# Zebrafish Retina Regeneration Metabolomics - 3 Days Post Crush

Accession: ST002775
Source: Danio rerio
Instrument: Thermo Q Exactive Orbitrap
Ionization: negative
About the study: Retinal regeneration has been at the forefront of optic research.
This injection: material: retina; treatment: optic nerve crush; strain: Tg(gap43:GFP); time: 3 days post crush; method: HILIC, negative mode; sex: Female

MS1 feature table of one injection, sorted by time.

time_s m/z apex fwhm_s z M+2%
330 156.920 3.0e4 5 - -
330 179.071 2.7e4 13 - -
330 243.917 2.5e4 4 - -
331 237.953 2.3e5 12 1 -
331 187.097 2.3e5 6 - -
331 171.027 2.3e5 19 - -
331 170.007 2.2e5 6 - -
331 132.923 2.1e5 12 - -
331 174.934 2.1e5 8 - -
331 336.965 1.8e5 31 - -
331 198.931 1.7e5 8 - -
331 208.985 1.5e5 5 - -
331 171.066 1.4e5 7 - -
331 88.003 9.4e4 7 - -
331 206.010 8.4e4 5 - -
331 201.957 7.3e4 15 - -
331 158.936 6.2e4 23 - -
331 209.079 5.0e4 4 - -
331 221.053 5.0e4 5 - -
331 252.011 4.6e4 4 - -
331 143.034 4.4e4 59 - -
331 218.942 4.2e4 8 - -
331 263.013 3.5e4 14 - -
331 144.074 3.5e4 69 - -
331 345.016 2.8e4 12 - -
331 138.027 2.8e4 10 - -
331 74.024 2.3e4 12 - -
332 172.981 2.3e5 5 - -
332 113.023 1.9e5 63 - -
332 173.081 1.8e5 5 - -
332 116.034 1.6e5 6 - -
332 128.034 1.3e5 13 - -
332 147.962 5.7e4 9 - -
332 202.906 5.4e4 9 - -
332 141.004 4.1e4 14 - -
332 119.036 3.7e4 27 - -
332 163.003 3.0e4 42 - -
334 148.969 7.6e4 13 - -
334 256.958 4.2e4 47 - -
334 403.001 3.7e4 10 - -
334 560.938 3.5e4 16 - -
334 124.039 2.9e4 35 - -
334 127.003 2.9e4 20 - -
334 474.855 2.8e4 27 - -
334 161.045 2.1e4 8 - -
335 418.914 1.0e5 24 - -
335 500.917 1.0e5 18 - -
335 314.983 6.0e4 52 - -
335 276.943 5.8e4 34 - -
335 159.986 4.5e4 6 - -
335 134.024 3.8e4 22 - -
335 157.011 3.8e4 21 - -
335 280.979 3.1e4 13 - -
335 166.993 3.1e4 20 - -
335 139.998 2.1e4 13 - -
336 163.896 5.7e4 19 - -
336 196.025 4.1e4 12 - -
336 136.862 3.3e4 8 - -
336 138.030 2.7e4 12 - -
337 105.018 1.6e5 5 - -
337 440.950 1.2e5 14 - -
337 500.972 8.4e4 17 - -
337 166.012 6.2e4 14 - -
337 582.975 6.0e4 9 - -
337 362.983 3.3e4 13 - -
337 142.040 2.3e4 10 - -
337 160.911 2.1e4 4 - -
338 99.005 2.4e5 8 - -
338 129.975 1.6e5 4 - -
338 147.946 1.3e5 83 - -
338 455.015 1.1e5 7 - -
338 82.002 1.1e5 13 - -
338 125.035 4.4e4 29 - -
338 181.071 4.4e4 10 - -
338 686.960 3.9e4 4 - -
338 240.942 3.7e4 12 - -
338 225.995 2.9e4 13 - -
338 126.019 2.9e4 14 - -
338 132.029 2.8e4 9 - -
338 444.986 2.6e4 6 - -
338 660.898 2.5e4 12 - -
338 232.976 2.4e4 6 - -
338 139.051 2.3e4 8 - -
339 633.037 2.0e5 5 - -
339 127.996 1.5e5 13 - -
339 91.029 1.4e5 48 - -
339 715.041 1.0e5 5 - -
339 537.018 8.7e4 6 - -
339 522.953 8.7e4 12 - -
339 604.957 6.3e4 8 - -
339 149.944 5.9e4 68 - -
339 155.032 5.1e4 8 - -
339 156.912 4.6e4 7 - -
339 181.009 3.8e4 12 - -
339 664.924 3.7e4 8 - -
339 134.046 3.3e4 27 - -
339 154.996 3.1e4 15 - -
339 203.032 2.7e4 9 - -
339 169.011 2.3e4 15 - -
339 529.464 2.2e4 4 - -
